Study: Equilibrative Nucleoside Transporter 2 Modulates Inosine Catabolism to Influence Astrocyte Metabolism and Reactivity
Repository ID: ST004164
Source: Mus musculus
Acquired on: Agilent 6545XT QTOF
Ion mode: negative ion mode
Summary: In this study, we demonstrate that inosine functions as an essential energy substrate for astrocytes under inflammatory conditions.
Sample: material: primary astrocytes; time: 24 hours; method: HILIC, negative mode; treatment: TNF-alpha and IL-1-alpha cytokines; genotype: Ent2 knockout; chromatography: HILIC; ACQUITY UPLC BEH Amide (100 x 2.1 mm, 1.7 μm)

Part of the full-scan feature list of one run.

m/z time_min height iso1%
1332.7 3.57 3.9e2 -
651.9 3.57 3.5e2 -
1089.3 3.57 3.3e2 -
1138.3 3.57 3.2e2 -
1285.2 3.57 2.9e2 113
1185.7 3.57 2.7e2 -
1333.7 3.60 4.1e2 -
206.0 3.66 3.2e2 -
130.1 3.67 4.0e2 -
1218.8 3.68 3.2e2 -
1122.8 3.69 4.0e2 -
1220.8 3.69 3.2e2 -
1025.9 3.74 3.7e2 -
1018.5 3.75 3.1e2 -
1247.0 3.75 4.0e2 -
1100.0 3.75 2.8e2 -
1181.0 3.76 3.3e2 -
607.0 3.77 3.6e2 -
778.9 3.79 3.4e2 -
744.9 3.79 2.6e2 -
556.9 3.79 2.9e2 -
638.9 3.81 3.9e2 -
580.9 3.82 3.4e2 -
458.9 3.83 3.9e2 -
302.9 3.83 3.4e2 -
217.0 3.84 3.2e2 -
158.0 3.84 3.1e2 -
318.9 3.86 2.7e2 -
536.1 3.94 3.6e2 -
227.1 3.97 3.9e2 -
84.0 4.00 3.7e2 -
86.0 4.00 2.8e2 -
102.1 4.01 3.9e2 -
109.0 4.01 2.9e2 -
308.1 4.04 3.6e2 -
536.1 4.25 3.2e2 -
173.0 4.29 3.0e2 -
154.1 4.32 3.7e2 -
97.0 4.34 3.1e2 -
217.0 4.36 3.1e2 -
113.0 4.37 3.1e2 -
318.1 4.38 3.2e2 -
220.9 4.40 3.1e2 -
154.9 4.42 3.9e2 -
236.9 4.42 2.7e2 -
173.0 4.44 3.6e2 -
457.0 4.49 3.7e2 -
497.0 4.49 2.6e2 -
443.1 4.50 3.7e2 -
407.0 4.53 3.5e2 -
391.0 4.54 3.5e2 -
369.0 4.54 4.0e2 -
114.0 4.63 3.6e2 -
87.0 4.67 2.7e2 -
181.1 4.68 3.7e2 -
154.1 4.69 2.7e2 -
61.0 4.75 3.9e2 -
99.0 4.79 3.2e2 -
136.9 4.92 2.5e2 -
136.9 5.08 3.0e2 -
147.0 5.14 3.5e2 -
176.9 5.15 2.6e2 -
428.0 5.23 3.9e2 -
199.0 5.28 3.8e2 -
81.0 5.28 3.2e2 -
116.9 5.34 4.1e2 -
147.0 5.39 3.6e2 -
133.0 5.41 4.0e2 -
526.8 5.43 3.8e2 -
198.9 5.44 3.7e2 -
181.0 5.44 3.6e2 -
338.9 5.44 3.4e2 -
316.9 5.45 3.7e2 -
205.0 5.52 2.5e2 -
275.9 5.55 3.5e2 -
362.0 5.63 3.7e2 -
373.0 5.68 2.8e2 -
193.0 5.68 3.7e2 -
57.0 5.70 3.9e2 -
296.0 5.77 3.7e2 -
179.0 5.78 2.6e2 -
155.0 5.78 3.6e2 -
610.1 5.80 3.9e2 -
165.0 5.82 3.8e2 -
141.0 5.83 3.1e2 -
234.9 5.85 2.9e2 -
259.0 5.86 4.1e2 -
625.9 5.91 3.5e2 -
173.0 5.99 3.9e2 -
373.0 5.99 2.7e2 -
131.1 6.03 3.3e2 -
78.0 6.08 3.5e2 -
197.0 6.12 3.9e2 -
62.0 6.13 3.3e2 -
234.0 6.13 3.5e2 -
136.9 6.13 3.4e2 -
66.0 6.15 2.4e2 -
201.0 6.17 3.6e2 -
294.0 6.17 3.5e2 -
338.0 6.22 3.6e2 -
